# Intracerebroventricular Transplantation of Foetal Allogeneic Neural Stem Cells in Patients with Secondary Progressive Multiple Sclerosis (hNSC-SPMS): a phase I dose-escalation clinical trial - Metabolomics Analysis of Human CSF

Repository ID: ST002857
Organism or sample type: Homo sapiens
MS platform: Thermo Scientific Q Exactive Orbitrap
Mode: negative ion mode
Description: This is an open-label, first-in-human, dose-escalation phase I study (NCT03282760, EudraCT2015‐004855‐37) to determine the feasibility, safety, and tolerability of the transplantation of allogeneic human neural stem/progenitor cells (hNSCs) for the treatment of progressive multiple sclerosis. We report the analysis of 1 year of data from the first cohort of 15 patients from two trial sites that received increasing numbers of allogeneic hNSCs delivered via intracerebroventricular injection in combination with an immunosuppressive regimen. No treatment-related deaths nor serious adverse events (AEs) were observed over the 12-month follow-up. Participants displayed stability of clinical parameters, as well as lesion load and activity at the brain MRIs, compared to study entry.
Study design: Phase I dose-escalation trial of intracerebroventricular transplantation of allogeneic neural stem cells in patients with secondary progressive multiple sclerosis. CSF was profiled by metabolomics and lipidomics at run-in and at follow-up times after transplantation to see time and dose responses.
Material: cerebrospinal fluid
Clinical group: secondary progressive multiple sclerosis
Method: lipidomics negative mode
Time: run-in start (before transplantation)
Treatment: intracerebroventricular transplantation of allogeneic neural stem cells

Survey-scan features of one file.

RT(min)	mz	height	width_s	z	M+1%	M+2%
2.01	156.1019	1.3e4	11	-	-	-
2.01	157.7903	1.3e4	3	-	-	-
2.01	240.1606	9.6e3	3	-	-	-
2.01	222.6793	3.6e4	5	-	-	-
2.01	479.1081	3.4e4	4	-	-	-
2.01	473.1090	2.9e4	3	-	-	-
2.01	272.1506	1.8e4	7	-	-	-
2.02	235.1448	1.9e4	40	-	-	-
2.02	225.1603	1.8e4	42	-	-	-
2.02	285.0651	1.4e4	3	-	-	-
2.02	214.1082	1.2e4	5	-	-	-
2.03	132.0555	1.8e4	9	-	-	-
2.03	264.1355	1.3e4	10	-	-	-
2.04	205.1592	9.9e4	5	1	19	-
2.04	140.0706	8.8e4	79	-	-	-
2.04	164.8204	1.7e4	4	-	-	-
2.04	211.1334	1.5e4	10	-	-	-
2.04	205.1089	1.2e4	9	-	-	-
2.04	178.0865	1.1e4	3	-	-	-
2.04	243.0533	1.0e4	5	-	-	-
2.04	233.1544	6.1e4	6	-	-	-
2.04	223.1197	1.7e4	2	-	-	-
2.04	199.1082	1.6e4	10	-	-	-
2.04	226.1081	1.6e4	7	-	-	-
2.04	397.2264	1.5e4	2	-	-	-
2.04	183.1019	1.4e4	4	-	-	-
2.04	212.1401	1.3e4	2	-	-	-
2.04	263.1402	1.2e4	4	-	-	-
2.04	276.1718	1.2e4	3	-	-	-
2.04	278.1510	1.1e4	5	-	-	-
2.05	284.1699	2.2e4	22	-	-	-
2.05	223.1084	1.7e4	10	-	-	-
2.05	283.2281	1.6e4	5	-	-	-
2.05	238.9688	1.3e4	6	-	-	-
2.06	291.2003	7.3e4	8	-	-	-
2.06	165.0657	3.1e4	9	-	-	-
2.06	329.0733	1.9e4	5	-	-	-
2.06	189.1025	1.7e4	41	-	-	-
2.06	187.1332	1.1e4	3	-	-	-
2.06	274.1564	8.8e3	5	-	-	-
2.06	701.3324	1.4e4	3	-	-	-
2.07	344.9992	2.2e4	10	-	-	-
2.07	245.1507	1.5e4	9	-	-	-
2.07	277.1669	1.1e4	3	-	-	-
2.08	167.0897	2.3e4	40	-	-	-
2.08	222.6829	1.1e4	3	-	-	-
2.08	133.0395	1.1e4	7	-	-	-
2.09	243.1248	1.0e4	5	-	-	-
2.09	169.0861	9.8e3	3	-	-	-
2.09	417.2105	9.4e3	4	-	-	-
2.09	509.1196	1.2e4	5	-	-	-
2.10	315.0218	2.3e4	10	-	-	-
2.10	602.0582	1.5e4	3	-	-	-
2.10	238.8916	1.2e4	7	-	-	-
2.11	311.0629	2.3e4	22	-	-	-
2.11	526.2524	1.3e4	8	-	-	-
2.11	389.2901	1.3e4	9	-	-	-
2.11	214.1890	1.3e4	7	-	-	-
2.11	194.9052	9.9e3	4	-	-	-
2.11	127.0500	9.9e3	4	-	-	-
2.11	473.2829	3.3e4	3	-	-	-
2.11	259.1191	3.3e4	5	-	-	-
2.11	144.0655	1.4e4	9	-	-	-
2.11	308.1983	9.8e3	4	-	-	-
2.12	218.0932	9.7e3	3	-	-	-
2.13	293.1797	5.1e4	6	1	31	-
2.13	217.0753	1.3e4	5	-	-	-
2.14	196.1086	1.4e4	4	-	-	-
2.14	275.1514	1.2e4	7	-	-	-
2.14	264.1718	9.4e3	4	-	-	-
2.14	600.1100	2.0e4	4	-	-	-
2.14	573.0906	2.0e4	5	-	-	-
2.14	298.2469	1.7e4	9	-	-	-
2.14	192.0772	1.4e4	7	-	-	-
2.14	222.6830	1.2e4	3	-	-	-
2.14	320.1977	1.1e4	4	-	-	-
2.14	226.1195	9.5e3	4	-	-	-
2.15	327.0942	1.8e4	4	-	-	-
2.15	209.0927	1.4e4	8	-	-	-
2.15	281.1873	1.1e4	5	-	-	-
2.16	226.1443	3.8e4	41	-	-	-
2.16	333.1383	3.1e4	9	-	-	-
2.16	244.1553	2.1e4	5	-	-	-
2.16	341.2079	1.6e4	19	-	-	-
2.16	134.0599	1.2e4	7	-	-	-
2.16	171.0766	1.0e4	2	-	-	-
2.16	305.2157	2.8e4	4	-	-	-
2.16	214.1445	2.5e4	8	-	-	-
2.16	662.0563	2.4e4	2	-	-	-
2.16	194.0816	1.3e4	3	-	-	-
2.17	439.0685	5.3e4	4	-	-	-
2.17	425.0702	4.0e4	4	-	-	-
2.17	635.0372	2.8e4	3	-	-	-
2.17	637.0348	2.2e4	2	-	-	-
2.17	254.2207	1.7e4	2	-	-	-
2.17	192.1023	1.5e4	8	-	-	-
2.18	331.0526	6.4e4	5	-	-	-
2.18	407.0863	2.9e4	2	-	-	-
2.18	525.0410	1.8e4	4	-	-	-
2.18	246.1247	1.6e4	10	-	-	-
2.18	225.1856	1.5e4	10	-	-	-
2.18	165.0982	1.4e4	3	-	-	-
2.18	156.9800	1.3e4	7	-	-	-
2.18	432.1245	1.2e4	3	-	-	-
2.19	182.0928	1.6e4	8	-	-	-
2.19	169.0160	1.1e4	3	-	-	-
2.20	225.0616	5.0e4	3	-	-	-
2.20	126.9038	1.7e4	11	-	-	-
2.20	210.0702	5.4e4	7	-	-	-
2.20	377.0392	5.2e4	11	-	-	-
2.20	205.0976	3.3e4	8	-	-	-
2.20	170.0813	3.2e4	22	-	-	-
2.20	194.1178	2.7e4	5	-	-	-
2.21	149.1981	9.3e4	4	-	-	-
2.21	500.0904	7.2e4	5	-	-	-
2.21	243.0601	6.6e4	3	-	-	-
2.21	261.0416	6.3e4	3	-	-	-
2.21	243.0356	5.9e4	4	-	-	-
2.21	303.0023	4.3e4	11	-	-	-
2.21	361.0810	4.3e4	13	-	-	-
2.21	355.9988	4.0e4	3	-	-	-
2.21	301.1444	2.7e4	8	-	-	-
2.21	132.0442	2.6e4	11	-	-	-
2.23	222.9355	9.6e4	3	-	-	-
2.23	164.8174	9.2e4	3	-	-	-
2.23	152.9670	8.0e4	7	-	-	-
2.23	389.8764	7.9e4	4	-	-	-
2.23	206.9962	7.4e4	6	-	-	-
2.23	148.8176	7.1e4	3	-	-	-
2.23	388.2711	7.1e4	4	-	-	-
2.23	463.0953	6.6e4	4	-	-	-
2.23	321.0626	6.6e4	3	-	-	-
2.23	223.6763	6.3e4	3	-	-	-
2.23	180.1022	4.4e4	48	-	-	-
2.23	455.0485	3.8e4	4	-	-	-
2.23	215.0092	3.7e4	58	-	-	-
2.23	232.9239	3.2e4	4	-	-	-
2.23	212.1032	2.5e4	7	-	-	-
2.23	279.1717	2.4e4	12	-	-	-
2.23	174.0012	1.8e4	9	-	-	-
2.23	595.1011	7.8e4	6	1	62	-
2.23	185.1540	7.3e4	108	-	-	-
2.23	378.0037	7.3e4	8	-	-	-
2.23	433.0300	6.0e4	7	-	-	-
2.23	435.0650	5.0e4	6	-	-	-
2.23	171.1018	4.7e4	56	-	-	-
2.23	271.0131	4.6e4	10	-	-	-
2.23	395.0685	4.5e4	4	-	-	-
2.23	501.0695	4.4e4	7	-	-	-
2.23	500.0728	3.4e4	8	-	-	-
2.23	143.1067	3.1e4	25	-	-	-
2.23	200.1287	1.9e4	17	-	-	-
2.24	269.2123	1.0e5	122	-	-	-
2.24	221.1542	5.8e4	7	-	-	-
2.24	242.2207	4.8e4	9	-	-	-
2.24	526.0904	3.9e4	6	-	-	-
2.24	152.0706	3.3e4	77	-	-	-
2.25	531.0458	5.0e4	3	-	-	-
2.25	473.1095	2.9e4	3	-	-	-
2.25	198.1129	2.7e4	16	-	-	-
2.25	168.0017	1.6e4	15	-	-	-
2.25	202.0290	6.0e4	5	-	-	-
2.25	279.2331	3.9e4	9	-	-	-
2.25	597.0999	2.7e4	5	-	-	-
2.26	185.1176	3.7e4	126	-	-	-
2.26	501.0869	3.4e4	4	-	-	-
2.26	214.1444	3.2e4	3	-	-	-
2.26	210.1128	1.8e4	3	-	-	-
2.27	391.0198	6.5e4	2	-	-	-
2.27	270.1463	2.7e4	17	-	-	-
2.28	613.0762	3.4e4	11	-	-	-
2.28	257.2393	2.6e4	10	-	-	-
2.28	614.0757	2.3e4	2	-	-	-
2.28	173.0711	2.3e4	2	-	-	-
2.28	164.0707	2.1e4	7	-	-	-
2.28	154.0863	9.1e4	158	-	-	-
2.28	186.1129	2.5e4	7	-	-	-
2.28	137.0263	2.4e4	3	-	-	-
2.28	220.9953	2.4e4	4	-	-	-
2.28	146.0714	1.5e4	3	-	-	-
2.29	493.0698	9.5e4	4	1	30	-
2.29	297.2436	8.1e4	31	-	-	-
2.29	433.1024	6.6e4	4	-	-	-
2.29	153.0021	5.4e4	4	-	-	-
2.29	182.0816	4.3e4	117	-	-	-
2.29	203.0288	3.8e4	3	-	-	-
2.29	208.1085	3.7e4	3	-	-	-
2.29	222.9322	3.4e4	6	-	-	-
2.29	143.0702	3.1e4	69	-	-	-
2.29	197.0928	2.5e4	3	-	-	-
2.30	207.0872	7.4e4	5	-	-	-
2.30	263.0091	2.7e4	2	-	-	-
2.30	189.0068	1.8e4	4	-	-	-
2.30	193.0350	1.0e5	5	-	-	-
2.30	225.0614	9.4e4	5	-	-	-
2.30	169.0336	7.3e4	6	-	-	-
2.30	211.0459	7.3e4	3	-	-	-
2.30	147.0292	6.9e4	5	-	-	-
2.30	133.9847	6.3e4	4	-	-	-
2.30	195.0144	5.9e4	2	-	-	-
2.30	151.9872	4.4e4	5	-	-	-
2.30	136.9719	4.0e4	3	-	-	-
2.30	277.1843	3.6e4	7	-	-	-
2.30	179.0556	3.3e4	8	-	-	-
2.30	152.9845	2.5e4	2	-	-	-
2.30	132.9761	2.2e4	7	-	-	-
2.30	265.1480	2.1e4	5	-	-	-
2.30	139.1374	2.0e4	2	-	-	-
2.31	202.9869	7.5e4	10	-	-	-
2.31	179.0193	6.1e4	6	-	-	-
2.31	390.8833	3.6e4	5	-	-	-
2.31	250.1561	2.6e4	6	-	-	-
2.31	281.1509	2.3e4	4	-	-	-
2.31	236.9768	1.8e4	6	-	-	-
2.32	244.9973	9.4e4	5	-	-	-
2.32	299.2591	6.0e4	22	-	-	-
2.32	565.0183	5.4e4	5	-	-	-
2.32	284.9917	5.2e4	13	-	-	-
2.32	655.0684	4.8e4	8	-	-	-
2.32	242.1759	4.5e4	25	-	-	-
2.32	430.0478	4.4e4	4	-	-	-
2.32	154.9463	3.9e4	6	-	-	-
2.32	583.0282	3.9e4	4	-	-	-
2.32	284.9743	3.3e4	4	-	-	-
2.32	282.9843	3.2e4	6	-	-	-
2.32	282.9777	2.3e4	5	-	-	-
2.32	192.1021	1.5e4	5	-	-	-
2.34	579.0699	9.5e4	6	1	50	-
2.34	359.0476	6.4e4	7	-	-	-
2.34	388.2822	6.0e4	8	-	-	-
2.34	508.0306	5.6e4	5	-	-	-
2.34	477.0929	5.4e4	5	-	-	-
2.34	488.1085	4.6e4	7	-	-	-
2.34	227.1651	3.9e4	12	-	-	-
2.34	509.0276	3.7e4	4	-	-	-
2.34	388.8638	3.7e4	6	-	-	-
2.34	227.1074	2.8e4	5	-	-	-
2.34	169.0160	2.8e4	4	-	-	-
2.34	168.0656	2.6e4	13	-	-	-
2.34	267.1714	2.5e4	6	-	-	-
2.34	147.0551	2.2e4	9	-	-	-
2.34	132.0555	1.7e4	6	-	-	-
2.34	157.0608	1.6e4	5	-	-	-
2.34	389.8796	1.0e5	7	-	-	-
2.34	471.0660	9.6e4	6	1	48	39
2.34	507.1390	8.0e4	4	-	-	-
2.34	228.1600	7.0e4	63	-	-	-
2.34	287.0445	7.0e4	6	-	-	-
2.34	479.1082	6.5e4	8	1	35	-
2.34	345.0323	6.1e4	5	-	-	-
2.34	274.9718	5.8e4	5	-	-	-
2.34	578.0680	5.1e4	4	-	-	-
2.34	731.0660	5.0e4	2	-	-	-
2.34	493.1241	4.5e4	9	-	-	-
2.34	159.9746	4.4e4	19	-	-	-
2.34	199.1333	4.0e4	121	-	-	-
2.34	527.0199	3.6e4	9	-	-	-
2.34	266.9629	3.5e4	4	-	-	-
2.34	213.0252	3.2e4	8	-	-	-
2.34	389.2799	3.0e4	5	-	-	-
2.34	301.1444	2.5e4	8	-	-	-
2.34	595.1230	2.3e4	5	-	-	-
2.34	144.1018	2.3e4	8	-	-	-
2.35	604.0878	5.5e4	3	-	-	-
2.35	203.0290	5.5e4	5	-	-	-
2.35	473.1090	4.7e4	5	-	-	-
2.35	463.3281	3.3e4	3	-	-	-
2.35	235.9786	2.3e4	4	-	-	-
2.35	233.9243	1.8e4	3	-	-	-
2.36	431.0877	2.4e4	3	-	-	-
2.36	127.0864	2.1e4	7	-	-	-
2.37	257.2396	9.0e4	4	-	-	-
2.37	148.0757	6.9e4	74	-	-	-
2.37	491.0900	3.3e4	3	-	-	-
2.37	397.2449	3.0e4	3	-	-	-
2.37	224.1402	2.9e4	3	-	-	-
2.37	152.0706	2.8e4	11	-	-	-
2.37	220.9955	2.4e4	3	-	-	-
2.38	371.1198	3.0e4	3	-	-	-
2.38	211.1332	2.4e4	3	-	-	-
2.39	313.0961	8.6e4	2	-	-	-
2.39	192.1138	3.0e4	5	-	-	-
2.39	138.0548	2.6e4	16	-	-	-
2.40	286.1665	4.2e4	10	-	-	-
2.40	685.1155	4.2e4	3	-	-	-
2.40	141.0657	3.1e4	13	-	-	-
2.40	170.0813	2.2e4	12	-	-	-
2.42	236.9710	8.0e4	101	-	-	-
2.42	301.0407	6.9e4	8	-	-	-
2.42	473.2824	5.3e4	5	-	-	-
2.42	573.0900	4.4e4	9	-	-	-
2.42	174.9914	3.2e4	6	-	-	-
2.43	598.1302	9.5e4	7	-	-	-
2.43	242.0386	8.1e4	17	-	-	-
2.43	316.0577	5.8e4	7	-	-	-
2.43	179.9046	5.7e4	7	-	-	-
2.43	430.6874	4.3e4	7	-	-	-
2.43	374.0606	4.2e4	2	-	-	-
2.43	137.0262	3.8e4	5	-	-	-
2.43	173.0245	3.0e4	6	-	-	-
2.43	197.0928	2.6e4	5	-	-	-
2.44	397.0657	8.5e4	3	-	-	-
2.44	317.0722	8.3e4	7	-	-	-
2.44	269.1510	7.4e4	12	-	-	-
2.44	243.0355	6.3e4	22	-	-	-
2.44	506.0515	5.3e4	16	-	-	-
2.44	600.1089	5.2e4	7	-	-	-
2.44	172.0969	3.5e4	7	-	-	-
2.44	167.0896	3.4e4	13	-	-	-
2.44	209.1288	7.7e4	9	-	-	-
2.44	222.1242	6.9e4	7	-	-	-
2.44	554.3461	5.6e4	7	-	-	-
2.44	239.1629	5.4e4	6	-	-	-
2.44	213.1491	4.8e4	8	-	-	-
2.44	188.0823	3.7e4	7	-	-	-
2.44	683.0920	3.1e4	8	-	-	-
2.45	436.2057	6.0e4	12	-	-	-
2.45	212.1287	4.7e4	11	-	-	-
2.46	317.0549	3.9e4	6	-	-	-
2.46	179.0814	3.3e4	4	-	-	-
2.46	184.0974	2.0e4	5	-	-	-
2.47	259.1188	7.6e4	7	-	-	-
2.47	321.0623	8.7e4	11	-	-	-
2.47	305.1974	6.3e4	7	-	-	-
2.48	636.0369	7.8e4	7	-	-	-
2.48	463.0953	7.0e4	6	-	-	-
2.48	302.0058	6.1e4	14	-	-	-
2.48	327.0939	3.8e4	2	-	-	-
2.48	207.0868	3.5e4	2	-	-	-
2.49	662.0556	7.4e4	7	-	-	-
2.49	434.0119	5.1e4	13	-	-	-
2.49	257.2406	3.4e4	5	-	-	-
2.49	580.3610	3.4e4	3	-	-	-
2.49	157.0972	6.0e4	33	-	-	-
2.49	526.0906	4.6e4	3	-	-	-
2.49	193.0346	3.1e4	5	-	-	-
2.49	126.9037	2.7e4	15	-	-	-
2.50	613.0761	5.6e4	3	-	-	-
2.50	467.2867	4.5e4	5	-	-	-
2.50	525.0415	3.8e4	2	-	-	-
2.50	135.0552	1.6e4	4	-	-	-
2.52	261.0416	9.2e4	14	-	-	-
2.52	451.0240	4.3e4	3	-	-	-
2.53	358.9930	8.6e4	8	-	-	-
2.53	192.9804	5.0e4	12	-	-	-
2.55	211.0633	6.8e4	9	-	-	-
2.55	307.0351	6.0e4	7	-	-	-
2.55	225.7568	5.8e4	10	-	-	-
2.55	207.1131	5.0e4	6	-	-	-
2.55	149.1980	4.3e4	5	-	-	-
2.57	477.2490	1.0e5	18	-	-	-
2.57	225.3771	8.5e4	5	-	-	-
2.57	501.0697	8.5e4	8	-	-	-
2.57	223.1446	7.9e4	24	-	-	-
2.58	242.1757	7.7e4	31	-	-	-
2.58	338.9901	7.6e4	13	-	-	-
2.58	500.0735	6.6e4	11	-	-	-
2.58	164.8181	5.8e4	3	-	-	-
2.60	582.0497	8.3e4	8	-	-	-
2.60	504.1218	7.5e4	10	-	-	-
2.60	583.0483	5.7e4	4	-	-	-
2.60	343.0369	5.1e4	7	-	-	-
2.60	148.8182	3.2e4	3	-	-	-
2.61	221.1290	4.8e4	5	-	-	-
2.63	417.3228	1.0e5	5	-	-	-
2.63	279.2333	8.7e4	5	-	-	-
2.64	910.1887	7.9e4	7	-	-	-
2.64	599.0791	5.4e4	7	-	-	-
2.64	164.0819	4.6e4	5	-	-	-
2.65	195.1133	6.2e4	3	-	-	-
2.65	269.1511	5.9e4	6	-	-	-
2.65	719.3566	5.0e4	3	-	-	-
2.65	152.0706	3.9e4	6	-	-	-
2.66	173.0241	4.2e4	4	-	-	-
2.66	143.1065	3.3e4	4	-	-	-
2.67	274.9719	9.3e4	11	-	-	-
2.67	358.9933	7.8e4	3	-	-	-
2.68	575.1064	9.9e4	7	-	-	-
2.68	613.0751	6.4e4	7	-	-	-
2.68	150.0662	7.9e4	10	-	-	-
2.68	137.0263	5.1e4	8	-	-	-
2.68	388.0619	4.6e4	4	-	-	-
2.69	209.1287	6.1e4	6	-	-	-
2.69	585.0986	6.1e4	7	-	-	-
2.71	420.0521	9.5e4	10	-	-	-
2.71	306.9611	6.2e4	3	-	-	-
2.74	179.9046	1.0e5	14	-	-	-
2.74	297.5815	9.6e4	7	-	-	-
2.74	243.0600	9.3e4	8	-	-	-
2.74	433.0288	9.1e4	9	-	-	-
2.74	677.1271	8.8e4	8	-	-	-
2.74	226.0362	8.8e4	7	-	-	-
2.74	168.1020	6.9e4	4	-	-	-
2.74	238.9560	5.5e4	9	-	-	-
2.74	151.0866	4.3e4	8	-	-	-
2.76	433.0666	1.0e5	7	-	-	-
2.76	415.0925	1.0e5	5	-	-	-
2.76	359.0116	9.1e4	22	-	-	-
2.76	659.0265	7.9e4	11	-	-	-
2.76	165.2612	7.8e4	8	-	-	-
